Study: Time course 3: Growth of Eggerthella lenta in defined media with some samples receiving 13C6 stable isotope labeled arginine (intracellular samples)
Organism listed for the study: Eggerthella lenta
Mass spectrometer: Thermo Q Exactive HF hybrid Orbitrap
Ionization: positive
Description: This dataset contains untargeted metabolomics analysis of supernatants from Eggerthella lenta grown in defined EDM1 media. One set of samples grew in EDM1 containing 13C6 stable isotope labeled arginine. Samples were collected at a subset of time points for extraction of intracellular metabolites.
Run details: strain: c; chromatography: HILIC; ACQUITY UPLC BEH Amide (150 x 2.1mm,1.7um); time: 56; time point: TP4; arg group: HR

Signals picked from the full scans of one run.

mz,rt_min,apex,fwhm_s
196.1807,1.04,4.7e5,2
313.1450,1.04,3.5e5,3
131.1182,1.04,3.0e5,3
154.9671,1.04,2.0e5,3
114.9564,1.05,5.0e5,6
96.9720,1.05,4.0e5,7
336.3266,1.05,3.5e5,2
182.9622,1.05,3.4e5,7
174.1280,1.05,2.7e5,3
130.9667,1.05,2.5e5,7
89.9400,1.05,2.0e5,7
291.8849,1.06,5.7e5,4
515.1372,1.06,4.9e5,2
116.9720,1.06,4.7e5,4
98.9693,1.06,4.3e5,7
464.7228,1.06,4.3e5,4
181.1228,1.06,4.0e5,3
96.9610,1.06,3.8e5,11
281.1385,1.06,3.5e5,2
161.9699,1.06,3.4e5,7
100.9569,1.06,2.9e5,6
107.0857,1.06,2.9e5,3
438.3795,1.06,2.9e5,2
431.8244,1.06,2.7e5,12
135.0806,1.06,2.7e5,2
97.0649,1.06,2.6e5,6
357.8241,1.06,2.6e5,4
435.8202,1.06,2.5e5,6
390.7978,1.06,2.3e5,3
498.4010,1.06,2.3e5,3
314.0147,1.06,2.3e5,7
334.2228,1.06,2.2e5,4
316.7973,1.06,2.2e5,4
301.2853,1.06,2.0e5,3
496.3848,1.06,1.7e5,3
180.1597,1.06,1.6e5,9
71.9711,1.06,1.6e5,6
155.9744,1.06,1.5e5,6
394.7939,1.06,1.1e5,3
157.9741,1.07,5.0e5,16
121.1013,1.07,4.5e5,3
182.9757,1.07,4.2e5,9
101.0599,1.07,2.7e5,2
642.5162,1.07,2.7e5,2
252.2172,1.07,2.6e5,2
442.3366,1.07,2.3e5,4
107.0704,1.07,2.1e5,9
288.2173,1.07,2.1e5,3
108.0579,1.07,2.0e5,2
182.9397,1.07,1.4e5,16
108.0602,1.07,1.3e5,2
139.1120,1.07,1.2e5,5
105.0700,1.08,3.1e5,3
255.1594,1.08,1.8e5,3
484.3851,1.08,1.6e5,3
318.8870,1.08,1.5e5,3
528.4115,1.08,1.5e5,4
407.8248,1.08,1.2e5,3
259.2385,1.08,5.4e5,2
214.0640,1.08,2.6e5,11
454.3745,1.08,1.7e5,3
540.4118,1.08,1.7e5,2
141.9906,1.08,1.4e5,10
246.1705,1.09,5.1e5,3
152.1072,1.09,4.7e5,4
586.4537,1.09,1.5e5,2
732.5474,1.10,5.1e5,2
309.2275,1.10,4.9e5,2
274.2015,1.10,4.9e5,3
326.2543,1.10,3.5e5,2
474.2493,1.10,2.9e5,3
790.5898,1.11,5.5e5,2
364.2334,1.11,4.9e5,2
135.1017,1.11,4.6e5,2
306.1913,1.11,4.4e5,3
485.3559,1.11,3.5e5,2
416.3744,1.11,3.3e5,4
99.0139,1.11,3.2e5,4
84.0809,1.11,3.1e5,17
200.1644,1.11,2.7e5,5
304.2123,1.11,2.6e5,2
227.1643,1.11,2.3e5,2
155.1069,1.11,2.1e5,4
95.0857,1.11,2.1e5,6
89.0598,1.11,1.7e5,6
141.0912,1.11,1.4e5,5
406.2804,1.11,1.3e5,5
109.1013,1.11,1.2e5,7
314.3057,1.12,5.6e5,2
316.3212,1.12,5.5e5,2
289.2488,1.12,5.5e5,2
182.1906,1.12,5.0e5,2
476.2648,1.12,4.9e5,5
280.2486,1.12,4.8e5,2
73.0649,1.12,4.7e5,2
388.3428,1.12,4.5e5,2
99.5124,1.12,4.4e5,6
111.9685,1.12,4.3e5,19
111.0203,1.12,4.2e5,3
128.0708,1.12,4.1e5,4
97.5145,1.12,3.9e5,2
163.9906,1.12,3.8e5,3
214.9720,1.12,3.7e5,8
87.0042,1.12,3.6e5,3
172.1336,1.12,3.6e5,4
410.2754,1.12,3.2e5,3
448.2335,1.12,3.1e5,2
184.5400,1.12,3.0e5,4
332.9116,1.12,2.9e5,15
185.9835,1.12,2.7e5,6
184.1337,1.12,2.6e5,4
158.0242,1.12,2.4e5,7
434.8219,1.12,2.4e5,6
272.2948,1.12,2.4e5,2
137.9878,1.12,2.1e5,4
119.0718,1.12,2.1e5,6
170.0273,1.12,2.0e5,10
366.2491,1.12,1.9e5,3
304.8920,1.12,1.8e5,2
100.5101,1.12,1.8e5,7
112.0181,1.12,1.8e5,4
115.0755,1.12,1.8e5,4
218.2120,1.12,1.7e5,4
77.0374,1.12,1.6e5,11
200.9724,1.12,1.6e5,7
112.0758,1.12,1.5e5,3
116.1434,1.12,1.4e5,4
120.1036,1.12,1.4e5,11
114.9643,1.12,1.3e5,6
224.0124,1.13,4.0e5,13
114.0551,1.13,3.9e5,9
111.0442,1.13,3.7e5,2
90.0551,1.13,3.6e5,50
137.0003,1.13,3.6e5,3
170.1176,1.13,3.5e5,7
213.2131,1.13,3.3e5,7
130.0864,1.13,3.2e5,5
230.1757,1.13,3.1e5,2
120.0810,1.13,3.0e5,9
212.1650,1.13,2.9e5,3
139.9989,1.13,2.7e5,5
95.0492,1.13,2.7e5,10
183.9849,1.13,2.6e5,18
86.0602,1.13,2.0e5,10
101.0792,1.13,1.7e5,306
196.1799,1.13,1.7e5,5
78.0422,1.13,1.3e5,10
73.0843,1.13,1.1e5,5
144.0656,1.13,1.1e5,8
105.0449,1.14,3.3e5,12
192.1383,1.14,2.5e5,40
223.1545,1.14,2.3e5,2
166.0977,1.14,1.6e5,2
213.2078,1.15,2.1e5,7
214.1500,1.16,5.0e5,7
214.9771,1.16,1.9e5,5
214.1095,1.16,5.4e5,13
97.0397,1.16,8.5e4,4
172.9566,1.17,5.4e5,11
196.1593,1.17,2.3e5,14
103.1312,1.17,8.2e4,24
141.9999,1.17,7.9e4,7
214.2108,1.17,7.5e4,3
130.1228,1.17,6.0e4,4
148.1333,1.18,3.5e5,5
355.8766,1.18,3.0e5,5
174.9534,1.18,1.6e5,8
537.7268,1.18,1.2e5,4
651.6796,1.18,9.6e4,5
133.9270,1.18,9.0e4,7
201.8655,1.18,8.0e4,9
286.2743,1.19,5.0e5,5
141.9536,1.19,4.4e5,8
131.9299,1.19,3.8e5,8
303.9042,1.19,3.2e5,6
144.9756,1.19,2.3e5,10
378.8134,1.19,2.3e5,5
318.8869,1.19,2.2e5,7
141.9286,1.19,1.5e5,11
390.7977,1.19,1.3e5,7
314.8502,1.19,1.2e5,14
363.7900,1.19,1.2e5,5
102.0550,1.19,1.2e5,8
233.9152,1.19,1.2e5,4
277.8604,1.19,1.1e5,8
304.9028,1.19,1.1e5,7
394.7938,1.19,1.1e5,5
139.0504,1.19,1.1e5,6
144.9715,1.19,1.0e5,7
297.9176,1.19,1.0e5,5
126.1280,1.19,1.0e5,4
302.9163,1.19,9.9e4,4
539.7255,1.19,9.8e4,5
140.9916,1.19,9.8e4,28
391.7964,1.19,9.3e4,5
540.7249,1.19,7.3e4,4
262.8773,1.19,7.3e4,5
196.1195,1.19,6.8e4,4
108.0809,1.20,4.7e5,3
258.8861,1.20,1.9e5,7
